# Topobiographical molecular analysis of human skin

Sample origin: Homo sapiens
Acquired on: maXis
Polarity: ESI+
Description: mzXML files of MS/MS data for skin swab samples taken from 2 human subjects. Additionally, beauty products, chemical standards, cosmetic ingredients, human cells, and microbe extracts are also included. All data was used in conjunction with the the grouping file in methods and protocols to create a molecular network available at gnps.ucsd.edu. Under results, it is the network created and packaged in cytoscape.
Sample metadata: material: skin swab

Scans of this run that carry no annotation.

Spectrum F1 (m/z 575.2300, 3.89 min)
MZ,height
125.0942,78
149.1317,85
160.9954,82
197.1187,82
223.1130,78
225.0507,82
230.1141,100
247.1279,85
261.1110,157
261.1886,96
262.1163,96
275.0840,82
329.1894,78
337.1035,1000
338.1096,274
338.2046,96
339.1139,85
365.1412,125
366.1330,89
383.1431,78
391.2657,78
393.1165,82
399.2431,89
458.0706,85
482.1995,93
539.2789,100
571.3350,93
572.3193,107

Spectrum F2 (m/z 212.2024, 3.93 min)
MZ,height
100.0466,66
106.0387,58
108.9662,51
109.0658,51
111.0391,48
129.0567,48
135.1145,61
136.1241,66
149.0594,109
150.0583,51
155.1367,61
176.1531,48
183.1353,48
184.0892,73
185.1049,48
195.1030,40
212.1990,1000

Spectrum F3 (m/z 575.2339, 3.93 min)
MZ,height
125.0650,81
135.1099,88
137.0596,70
147.0508,77
170.0422,70
178.1221,77
215.1541,88
232.1243,85
232.1728,70
239.1228,148
261.1100,852
321.2076,81
330.7100,81
333.2061,151
335.1835,70
337.1047,1000
337.2286,77
338.1050,246
338.1737,92
347.1785,77
349.1523,70
359.1996,77
365.1273,162
385.1384,70
400.1693,92
408.7871,70
449.2657,70
531.3109,109

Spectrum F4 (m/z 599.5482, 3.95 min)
MZ,height
91.9096,51
139.0747,56
157.0457,49
165.0913,54
176.0291,49
223.0536,56
261.1064,223
263.1622,54
264.1211,49
273.0840,62
310.1747,51
340.0941,54
342.9677,54
361.1621,85
363.0993,49
365.1339,1000
366.1497,78
372.1385,49
379.1485,51
402.1248,49
516.2077,49
535.2001,51
549.2010,49
554.1001,54
576.5560,56
584.1916,62
597.3726,49
599.5475,114

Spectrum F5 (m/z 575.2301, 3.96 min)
MZ,height
107.0732,54
133.0814,57
178.1168,59
179.0016,57
195.0999,54
206.0306,62
209.0729,67
211.1365,59
237.0213,62
261.1098,298
262.1098,75
279.8170,59
310.1957,67
313.0917,59
324.1079,59
335.1928,64
337.1044,1000
338.1069,283
339.0975,54
340.0689,103
340.1125,59
358.0840,152
358.1340,57
359.0753,59
381.6733,72
510.4368,67
550.1522,77
569.2647,57

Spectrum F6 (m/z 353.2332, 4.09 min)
MZ,height
123.0408,67
127.0810,92
143.1086,92
147.0748,77
152.9462,67
183.1096,70
207.0650,77
222.1546,77
226.0002,77
228.0585,120
237.1834,85
239.1228,92
259.1327,81
275.1631,70
275.1961,92
285.0666,67
289.1095,120
290.9991,77
291.1518,95
303.1840,60
331.2127,70
350.2119,70
350.2380,67
351.1689,49
351.2131,155
353.2294,1000

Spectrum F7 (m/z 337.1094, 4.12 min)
MZ,height
103.0522,564
105.0365,513
131.0636,564
160.9948,538
163.0779,615
173.0607,487
176.0766,666
196.8563,564
197.0210,487
200.0637,666
204.1143,564
216.0651,513
221.1541,513
265.2274,666
276.1966,590
279.1754,615
287.1318,538
295.2205,487
307.1355,641
313.3591,513
317.2358,538
335.1797,1000
335.2202,615

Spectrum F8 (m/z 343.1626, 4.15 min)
MZ,height
91.1222,74
105.0330,515
106.0367,115
107.0835,71
134.1018,64
141.0868,67
155.1081,88
163.0752,1000
164.0747,77
191.0110,71
191.0770,74
209.1189,111
227.1651,67
229.0867,64
230.0749,64
231.0531,74
237.9958,71
246.1910,64
257.1840,71
263.1171,88
277.2153,77
279.0956,67
291.2062,74
307.1917,54
323.2086,77
327.1983,71
341.2651,151

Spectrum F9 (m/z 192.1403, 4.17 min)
MZ,height
91.0549,42
100.0770,44
119.0485,369
120.0523,42
135.1145,25
154.0648,18
192.1384,1000

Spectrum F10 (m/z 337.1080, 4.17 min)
MZ,height
108.0879,45
124.0907,38
137.0863,51
148.9788,45
149.1026,47
156.0753,45
156.1698,40
157.9490,38
193.1219,40
262.1536,47
274.1515,45
274.9060,55
277.1921,47
287.1976,45
289.0488,43
289.1874,45
293.1810,43
294.2556,65
298.8737,51
299.2038,49
300.2021,53
317.2748,53
318.2460,49
323.8180,45
328.1584,43
335.1714,57
335.2147,73
337.1050,1000

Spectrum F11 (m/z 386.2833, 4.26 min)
MZ,height
120.0545,64
125.0984,78
136.0842,37
137.0939,41
143.1158,37
145.0586,37
147.0917,42
148.0870,37
153.1244,37
175.1290,44
182.0941,161
189.0976,37
194.0930,37
195.0221,37
205.0756,41
210.9111,37
218.1050,44
229.1559,67
233.0826,37
236.0938,51
250.1519,57
258.1926,39
277.0663,46
313.2077,42
340.2758,53
349.1954,41
361.2224,44
386.2801,1000

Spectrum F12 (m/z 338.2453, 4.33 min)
MZ,height
105.0663,482
109.0990,357
109.9877,447
110.0794,482
141.0631,375
156.0877,393
161.0957,339
165.1130,429
183.1385,518
211.0866,393
214.0472,411
219.0948,339
230.9805,411
255.1915,464
257.0595,339
258.9919,339
277.1754,357
281.1422,375
292.2329,464
293.1230,375
294.2498,357
305.1731,339
313.1918,393
316.1847,357
336.1918,411
338.2404,1000

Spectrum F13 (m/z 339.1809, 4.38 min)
MZ,height
107.0896,69
117.0781,81
122.0591,78
128.0647,65
157.0886,78
171.1017,69
183.1407,65
207.1395,72
209.1131,78
211.0798,78
221.8791,75
224.1120,69
229.0535,69
235.1606,62
241.1565,72
245.0411,65
251.0537,65
259.0303,62
294.1180,84
295.1886,69
306.1709,122
312.0721,62
314.2220,72
337.1037,1000
337.1927,115
337.2463,69
337.2542,103
339.1765,324

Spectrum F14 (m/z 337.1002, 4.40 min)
MZ,height
129.0319,48
130.0661,48
155.0733,44
169.0867,44
175.1043,48
193.0871,46
207.1055,29
217.0951,37
225.1342,54
235.1727,46
241.7404,46
266.0927,37
267.1284,46
290.1789,60
293.1843,37
295.1279,25
295.1828,44
301.3020,37
311.0612,41
314.2079,42
316.2130,39
319.2861,41
321.1862,50
321.2111,46
335.1917,37
337.1047,1000

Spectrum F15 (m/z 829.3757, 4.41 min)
MZ,height
109.0263,111
117.0176,84
129.0680,59
135.0283,143
137.0583,69
145.0507,67
179.1079,57
243.0518,435
244.0559,72
245.8915,57
251.0331,94
255.2354,116
256.2389,84
283.1696,67
338.7202,67
377.0699,1000
378.0741,163
379.0773,81
395.0790,274
396.0876,104
520.1091,62
539.1243,86
547.7618,67
557.1259,114
613.3931,59
804.9965,59
825.9758,141
826.9705,101

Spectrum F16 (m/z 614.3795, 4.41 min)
MZ,height
110.9762,58
127.0391,86
133.0882,54
135.1168,49
136.0545,49
145.0523,99
163.0593,133
164.0620,54
195.1776,49
201.0056,52
204.9445,56
227.1765,58
236.1098,56
237.2179,110
255.2316,1000
256.1485,62
256.2350,204
261.0359,58
267.2161,58
273.2403,155
296.2599,49
325.1095,112
337.1037,58
359.2258,58
373.2016,56
450.1004,49
535.8256,49
612.3185,73

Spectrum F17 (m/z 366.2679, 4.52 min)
MZ,height
105.0296,77
115.9983,74
119.0832,84
133.0721,81
150.1338,77
155.0758,87
156.0742,70
158.0792,124
165.0926,74
184.0891,74
219.2037,77
229.1932,74
234.1006,74
243.0960,111
248.1344,84
292.1716,77
298.2208,84
317.1897,74
320.2532,74
323.2278,81
329.1982,74
346.1602,74
348.2530,436
349.2619,165
357.2538,74
364.2886,138
364.6619,81
366.2627,1000

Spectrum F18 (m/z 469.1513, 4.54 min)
MZ,height
105.0724,91
107.0814,74
109.0575,74
109.0970,61
125.0605,61
125.0983,68
143.1075,78
144.9604,65
149.0589,68
209.1849,78
212.0736,71
241.1595,65
261.1114,81
293.1026,81
341.1142,74
353.0831,91
355.1523,71
368.6750,65
378.2121,81
385.2047,68
425.2231,65
428.2915,74
450.2186,91
452.2080,65
462.1694,65
467.1456,78
467.2292,65
469.1446,1000

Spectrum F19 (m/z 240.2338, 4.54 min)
MZ,height
95.0819,18
105.0337,42
109.1011,34
115.0708,22
117.0910,17
135.1214,24
155.1774,20
163.0738,116
163.1490,30
164.0788,53
176.9589,23
179.0734,20
183.1747,43
191.1264,24
194.1317,24
204.0489,22
216.0095,24
218.0862,23
225.0920,14
240.2322,1000

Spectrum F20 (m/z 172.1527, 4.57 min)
MZ,height
94.9443,51
97.9909,56
114.0898,54
122.0943,49
128.1058,158
129.1065,42
132.0028,38
140.1060,45
142.1207,152
142.9612,47
144.1047,49
152.1482,58
156.1393,91
161.1311,49
170.1538,45
172.1506,1000

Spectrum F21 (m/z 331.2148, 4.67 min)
MZ,height
91.0538,41
105.0323,66
109.1026,56
123.1202,42
125.0952,167
143.1062,88
148.9108,50
149.0596,1000
150.0622,136
165.1264,55
171.1022,873
172.1034,91
189.1115,202
190.1165,103
191.1209,44
197.0247,42
201.1676,78
205.0015,41
220.0760,45
277.2218,94
279.1978,81
295.1871,44
295.2310,69
298.2036,58
311.2225,41
313.1970,99
316.2840,78
323.7177,47

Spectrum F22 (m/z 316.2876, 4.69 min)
MZ,height
105.0318,112
125.0953,47
136.0870,47
143.1443,50
149.0601,559
150.0632,68
179.1824,65
196.2187,49
205.1239,83
214.2147,74
223.1321,77
226.0569,50
233.1848,49
245.1562,47
248.2359,110
250.2527,256
251.2511,101
262.2545,47
263.2321,59
279.1982,77
280.2022,67
280.2638,1000
281.2655,306
291.1009,52
298.2747,101
299.2715,52
314.1751,74
316.2872,59

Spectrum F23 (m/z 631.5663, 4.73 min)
MZ,height
109.0762,60
110.0565,86
133.0607,112
147.0870,86
151.1100,78
161.0983,69
181.0506,66
198.2230,66
229.0927,63
232.1243,80
241.1504,63
250.2495,124
260.2365,78
261.2433,112
262.2503,115
269.1179,66
275.0247,60
280.2655,385
281.2430,121
281.2754,60
282.2707,60
298.2731,331
313.2148,66
316.2824,1000
317.2845,221
401.2521,78
569.8199,83
594.3618,66

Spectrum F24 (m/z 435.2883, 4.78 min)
MZ,height
85.1000,73
93.0417,67
110.1129,67
121.0420,119
139.0480,201
155.0635,85
161.0933,67
175.0725,67
187.0960,73
193.0833,67
212.1287,73
230.8628,73
261.1244,67
266.1350,79
299.1729,70
308.1436,107
329.1498,88
345.1660,73
349.1116,70
352.2804,76
359.0641,73
365.1388,85
373.1404,88
417.2287,82
418.2996,125
426.2284,70
433.2581,125
435.2861,1000

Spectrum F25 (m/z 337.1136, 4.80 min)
MZ,height
105.0704,190
111.0580,153
117.0049,146
152.0746,153
174.0954,175
184.0460,146
185.0995,153
189.1223,139
193.1633,168
201.0605,175
204.1455,146
226.1378,161
263.1751,168
264.1308,146
265.1400,153
266.9108,139
296.1813,168
303.2242,168
313.2007,139
316.2768,241
317.2004,190
329.2183,139
334.2980,197
335.2227,1000
335.2959,219

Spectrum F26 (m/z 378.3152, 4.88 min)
MZ,height
96.0644,481
107.0628,518
109.0782,426
110.0738,389
123.0812,500
131.0908,407
153.0224,389
173.1286,426
192.1420,370
193.1190,426
221.1480,426
223.0089,444
237.1589,407
239.1227,370
282.0931,389
287.1282,463
305.2949,1000
311.1909,426
332.3136,389
333.2095,444
338.1641,389
345.2100,389
353.1794,389
356.1796,500
356.9080,407
359.2612,426
360.2613,426
376.6860,407

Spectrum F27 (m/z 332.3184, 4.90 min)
MZ,height
95.0857,58
98.9814,68
99.9770,77
102.0915,66
105.0348,93
106.0383,66
108.0796,77
109.1052,66
135.1191,71
139.0769,60
147.8765,71
149.0587,688
149.0952,66
150.0621,115
155.1377,71
176.9905,63
185.0886,63
200.0444,129
230.0717,82
260.1387,63
262.2596,71
269.0883,77
270.1004,68
293.1740,66
293.1978,82
295.1930,63
330.1965,63
332.3141,1000

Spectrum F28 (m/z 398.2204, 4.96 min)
MZ,height
97.1051,89
105.0340,358
106.0373,202
107.0135,80
107.0835,70
109.0991,73
119.0875,76
125.0917,67
149.0603,542
155.0437,70
178.0982,73
197.0070,80
197.1118,80
211.0970,113
215.1275,1000
216.1323,101
233.1615,86
242.1178,67
259.0880,83
259.1531,153
265.0720,67
285.1288,104
300.1779,67
345.2398,70
365.2926,73
381.1757,73
384.1985,70
396.2474,165

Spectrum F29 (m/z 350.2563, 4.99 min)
MZ,height
95.0855,73
97.1012,76
102.0554,76
105.0683,73
107.0855,88
115.0580,70
145.1209,64
170.0811,67
189.1140,73
196.9819,73
199.1334,164
200.1429,76
211.0844,73
215.1267,1000
216.1301,334
223.0654,67
223.1367,82
230.0658,67
259.1528,544
260.1592,134
294.2772,88
312.2846,76
327.1710,67
330.3022,353
331.3072,67
333.2170,70
348.2557,258
348.3103,213

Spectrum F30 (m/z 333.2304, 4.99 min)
MZ,height
105.0339,310
106.0373,150
107.0843,89
146.0950,77
149.0588,663
150.0640,209
157.0851,80
163.1363,80
199.1327,117
207.8355,86
211.2231,95
212.2063,77
215.1288,1000
230.2408,80
259.1495,224
260.1604,129
264.1502,74
264.2682,110
265.2679,279
279.2318,98
293.2607,110
294.2778,144
295.2817,647
296.2820,98
304.1285,83
313.2906,120
314.3026,126
331.1549,95

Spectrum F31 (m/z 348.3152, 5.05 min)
MZ,height
109.0658,85
112.0492,105
149.0928,89
156.0752,97
215.1319,93
217.1565,77
218.0746,81
227.9353,117
244.0801,77
246.1222,101
254.2394,81
284.0703,85
293.2114,81
294.2824,170
296.2906,89
298.3272,85
307.1955,57
309.0933,101
309.1512,65
312.3178,77
326.1621,85
330.2992,336
331.1836,77
331.3081,65
346.2156,89
348.3116,1000

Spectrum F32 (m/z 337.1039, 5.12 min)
MZ,height
132.9758,56
156.7990,49
159.0705,60
211.0960,54
216.9896,45
228.9963,42
287.2025,56
289.1738,47
291.1035,36
293.1775,47
295.1999,60
304.2605,40
309.1983,49
310.9174,54
311.1805,42
313.2077,67
315.1179,56
320.2163,54
322.0313,49
335.2176,98
337.1042,1000

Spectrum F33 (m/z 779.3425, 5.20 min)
MZ,height
117.0651,81
125.0694,88
187.0089,88
187.1068,81
211.0642,85
213.0940,114
216.1235,92
239.1412,96
265.1237,81
281.1322,81
307.1911,81
313.1900,85
316.1211,81
353.1914,81
408.8754,96
415.2204,85
417.2384,85
437.1939,1000
438.2076,202
439.1914,132
453.1894,92
518.8220,85
521.3206,125
523.4703,118
535.7934,92
564.7711,129
612.2068,81
735.7188,85

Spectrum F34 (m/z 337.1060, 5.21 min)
MZ,height
101.1095,40
119.0745,45
120.9128,36
141.0892,34
199.0244,36
201.1282,45
221.0920,43
222.1013,36
227.1016,47
241.0484,34
265.1167,27
294.2169,42
297.6958,34
301.1813,34
319.2595,33
327.2441,43
331.2180,38
333.2120,33
335.2169,265
337.1033,1000

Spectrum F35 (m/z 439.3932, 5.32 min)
MZ,height
120.1047,65
320.2933,793
321.2962,211
439.3888,1000

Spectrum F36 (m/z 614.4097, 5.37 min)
MZ,height
252.2681,69
264.2672,69
282.2786,1000
283.2808,135
300.2893,889
301.2909,180

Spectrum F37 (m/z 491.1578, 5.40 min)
MZ,height
105.0326,144
149.0579,141
179.0008,75
197.0142,66
223.1713,61
227.0147,58
227.1346,58
267.0506,73
285.0609,80
334.0952,1000
334.8596,51
335.0052,56
335.0379,56
335.0961,290
336.0879,71
338.0583,66
354.0702,54
371.0784,80
372.0753,56
372.1017,61
386.6735,54
395.2087,54
455.3467,58
471.3496,56
474.2464,51
475.1093,124
476.1085,114
489.2197,51

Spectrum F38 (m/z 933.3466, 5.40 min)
MZ,height
139.1427,108
149.0613,145
222.9912,100
249.0368,104
267.0533,257
309.0355,104
316.3163,158
327.0536,141
337.1100,166
353.1952,108
366.0378,100
371.0840,266
372.0865,141
389.0876,208
420.9776,108
451.0391,419
469.0437,436
470.0545,120
586.2358,100
616.4355,100
619.2229,1000
620.2239,457
621.2299,212
637.2321,253
638.2374,170
651.4182,100
653.2655,116
933.3535,203

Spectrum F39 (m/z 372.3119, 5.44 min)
MZ,height
105.0328,68
115.0835,41
127.1101,35
143.0919,34
149.0590,112
150.0631,32
153.0913,32
157.0331,34
163.0753,41
165.0900,41
199.9735,39
202.1360,51
203.1409,34
208.0963,32
209.1474,42
211.2014,42
219.2095,35
268.2643,37
269.2607,37
306.1881,47
313.2383,95
314.2383,64
325.1574,39
345.1657,37
354.9573,39
367.2103,35
369.3534,51
372.3091,1000

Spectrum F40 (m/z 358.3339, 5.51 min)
MZ,height
105.0316,258
120.0633,79
148.0750,79
149.0735,79
163.0750,1000
163.1085,89
164.0777,124
179.1879,72
221.1157,72
237.8087,65
265.1940,100
267.2131,93
271.2031,69
279.1954,79
279.2353,65
292.2976,65
293.2969,72
303.1585,76
304.3264,76
305.2776,72
315.1887,79
322.3069,416
323.3123,48
324.3101,124
340.3169,131
341.3238,65
343.1533,65
358.3347,86

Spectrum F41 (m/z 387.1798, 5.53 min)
MZ,height
110.0670,25
124.0443,25
125.0918,28
129.0546,30
136.9193,46
159.0761,110
160.0854,24
165.0902,26
171.0343,27
177.0916,43
189.1333,26
217.9370,28
223.0567,24
244.1612,25
299.0836,25
305.1105,80
323.1217,94
327.1832,28
327.2519,45
341.1275,221
342.1304,25
343.1270,33
349.1934,33
353.2777,26
359.1401,68
369.2701,122
385.2987,36
387.1775,1000

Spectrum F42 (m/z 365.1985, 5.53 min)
MZ,height
79.1031,95
96.0909,100
99.0765,95
105.0324,441
113.9623,105
123.0445,186
133.0631,95
136.9193,141
144.0928,105
158.0866,150
159.0757,105
177.0906,1000
179.1294,109
186.0993,100
187.0961,109
196.0948,123
209.1477,209
243.1612,604
244.1607,300
258.2183,100
304.2205,100
321.2115,114
334.0926,100
341.1291,300
347.1845,327
348.2525,641
349.2484,177
363.2474,209

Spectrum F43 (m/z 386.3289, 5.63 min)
MZ,height
94.9560,111
112.0746,123
130.0818,129
134.0581,135
147.1109,228
174.9703,140
176.1084,123
198.1839,129
205.1925,129
212.0477,152
228.8912,111
228.9995,111
246.0570,129
261.2113,135
309.1951,111
311.1527,152
311.2018,129
314.2610,111
322.3048,602
323.3192,193
328.1694,123
329.0814,152
344.2727,152
360.1300,117
365.2282,123
369.3094,146
384.3048,140
386.3334,1000

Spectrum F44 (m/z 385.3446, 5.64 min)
MZ,height
107.0815,46
129.0726,53
136.9141,46
144.0212,46
147.1141,96
151.1125,57
154.0648,43
158.0491,64
175.1124,57
195.1694,53
217.1597,43
267.1579,46
272.0650,43
272.1339,46
279.1489,62
305.1074,53
308.2657,53
313.2220,43
322.3126,142
323.3105,68
333.2752,43
337.1707,48
338.1828,53
338.2121,43
342.0920,43
355.2238,50
383.2785,43
385.3407,1000

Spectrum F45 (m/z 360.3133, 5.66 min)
MZ,height
104.0684,227
105.0326,589
105.0711,71
106.0347,91
122.0828,139
128.0716,71
163.0747,1000
164.0815,62
165.0774,62
201.1170,57
209.1304,54
243.1377,45
244.1379,74
273.1583,59
278.1200,57
281.1758,68
284.1142,57
288.9779,74
293.2390,57
327.2515,65
342.0589,57
342.3070,136
343.2901,105
344.3022,71
358.2052,57
358.3260,57
360.3110,691

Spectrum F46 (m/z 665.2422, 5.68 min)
MZ,height
91.0539,77
105.0705,70
124.0864,67
173.0792,77
180.1422,67
256.1648,67
271.1149,67
285.0973,77
294.2173,74
309.2023,67
321.2045,70
337.1049,342
346.3331,84
349.2048,70
351.1198,1000
351.1843,107
352.1258,128
353.1123,84
354.1463,70
365.1434,67
428.2592,81
602.3392,74
609.4655,67
623.3276,91
638.3147,67
645.3875,77
655.8965,77
661.4181,87

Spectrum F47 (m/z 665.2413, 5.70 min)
MZ,height
103.0563,91
131.0797,91
147.1184,98
149.0590,94
166.8989,76
188.0275,80
193.0723,83
239.1508,98
333.2065,76
335.2094,76
337.1061,801
337.2402,80
338.1100,232
350.6851,87
351.0427,105
351.1183,1000
352.1226,558
355.1790,83
358.1982,76
372.2002,83
389.2706,76
403.0348,98
410.1837,76
424.6989,80
458.7480,76
459.1825,91
564.3277,80
644.5289,83

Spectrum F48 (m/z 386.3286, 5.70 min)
MZ,height
93.0686,30
99.1062,35
121.0617,35
136.9258,36
144.1029,30
147.0726,43
151.0221,35
160.9899,32
177.1708,35
194.0766,35
218.1308,39
239.1385,30
248.0480,36
254.8902,41
255.8816,30
262.0122,33
275.1602,35
276.0019,39
293.8728,39
311.1853,35
313.2256,32
325.1938,33
327.2531,126
328.2484,36
329.2619,44
333.2209,35
341.2028,33
386.3271,1000

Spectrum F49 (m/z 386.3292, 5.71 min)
MZ,height
104.0680,48
105.0297,40
109.1012,44
125.0984,44
137.1469,40
143.0826,42
144.1024,44
157.1205,44
159.0807,40
159.9697,50
163.0816,44
169.0998,48
186.0776,52
206.0536,44
206.1421,38
223.2171,40
225.2174,38
257.2096,38
289.0996,44
294.1796,48
301.1366,38
317.2041,44
321.1687,48
327.2580,135
328.2523,72
369.1299,52
383.3418,44
386.3251,1000

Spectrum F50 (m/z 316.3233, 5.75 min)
MZ,height
105.0340,191
106.0408,53
109.1053,70
119.8526,56
125.1295,62
149.0590,705
150.0637,96
151.0655,65
163.0805,56
201.1620,56
207.2168,56
213.1435,65
237.1223,62
245.1687,59
248.8940,67
255.2838,110
259.1776,56
263.2655,56
268.2984,62
269.2993,79
277.0796,62
280.3003,219
281.3048,76
283.2500,67
298.0973,56
298.3103,1000
299.3147,259
314.3066,59

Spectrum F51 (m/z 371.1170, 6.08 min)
MZ,height
105.0333,840
106.0353,70
130.0514,59
163.0749,1000
164.0806,160
191.0158,50
235.0071,41
253.0172,56
283.2579,41
309.0928,111
310.0936,54
311.0507,53
317.0172,57
353.2736,56
368.1483,46
369.1205,68
371.1149,424
